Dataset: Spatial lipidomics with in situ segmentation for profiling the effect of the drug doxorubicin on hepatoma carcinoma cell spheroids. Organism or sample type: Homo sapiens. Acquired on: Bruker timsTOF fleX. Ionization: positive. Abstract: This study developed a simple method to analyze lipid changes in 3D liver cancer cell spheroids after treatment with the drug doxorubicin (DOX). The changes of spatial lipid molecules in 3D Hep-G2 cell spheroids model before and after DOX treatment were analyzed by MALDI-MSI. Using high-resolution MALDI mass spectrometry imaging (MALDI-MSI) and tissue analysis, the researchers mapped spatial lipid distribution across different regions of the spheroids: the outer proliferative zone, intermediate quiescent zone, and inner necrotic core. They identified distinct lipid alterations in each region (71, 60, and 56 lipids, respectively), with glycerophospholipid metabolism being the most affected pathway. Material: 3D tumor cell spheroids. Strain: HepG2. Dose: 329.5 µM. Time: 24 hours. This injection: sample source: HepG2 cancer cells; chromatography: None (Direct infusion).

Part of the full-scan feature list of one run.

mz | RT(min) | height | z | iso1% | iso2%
433.233 | 2.01 | 7.0e3 | 1 | 32 | 10
357.972 | 2.01 | 5.0e3 | 1 | 27 | 88
274.270 | 2.01 | 4.9e3 | 1 | 17 | -
250.916 | 2.01 | 4.2e3 | - | - | -
570.918 | 2.02 | 6.8e3 | 1 | 28 | -
357.973 | 2.02 | 5.4e3 | 1 | 33 | 88
274.270 | 2.02 | 4.2e3 | 1 | 17 | -
383.949 | 2.04 | 5.0e3 | - | - | -
274.270 | 2.04 | 5.4e3 | - | - | -
247.085 | 2.04 | 5.2e3 | - | - | -
375.983 | 2.04 | 4.9e3 | - | - | -
497.982 | 2.04 | 4.4e3 | - | - | -
433.233 | 2.04 | 7.7e3 | - | - | -
245.041 | 2.04 | 3.8e3 | - | - | -
274.039 | 2.05 | 5.3e3 | - | - | -
357.973 | 2.06 | 8.4e3 | - | - | -
247.084 | 2.06 | 5.7e3 | 1 | 13 | -
375.983 | 2.06 | 5.3e3 | - | - | -
433.233 | 2.06 | 8.5e3 | 1 | 38 | -
274.270 | 2.06 | 4.8e3 | 1 | 18 | -
250.916 | 2.06 | 4.4e3 | - | - | -
497.981 | 2.06 | 4.0e3 | - | - | -
203.059 | 2.06 | 3.9e3 | 1 | 12 | -
245.041 | 2.06 | 3.7e3 | - | - | -
365.013 | 2.06 | 3.9e3 | - | - | -
247.084 | 2.07 | 5.6e3 | 1 | 14 | -
357.973 | 2.07 | 7.2e3 | - | - | -
570.918 | 2.08 | 8.5e3 | - | - | -
382.820 | 2.09 | 1.8e4 | - | - | -
357.973 | 2.09 | 9.4e3 | 1 | 29 | 73
375.983 | 2.09 | 6.4e3 | 1 | 24 | 13
497.982 | 2.09 | 6.2e3 | 1 | 33 | 11
433.233 | 2.09 | 5.6e3 | - | - | -
587.921 | 2.09 | 5.3e3 | 1 | 25 | -
245.041 | 2.09 | 5.1e3 | - | - | -
274.270 | 2.09 | 4.5e3 | - | - | -
379.977 | 2.09 | 4.0e3 | - | - | -
365.013 | 2.10 | 1.3e4 | 1 | 17 | -
347.003 | 2.10 | 7.9e3 | 1 | 21 | -
373.968 | 2.10 | 4.4e3 | 1 | 26 | -
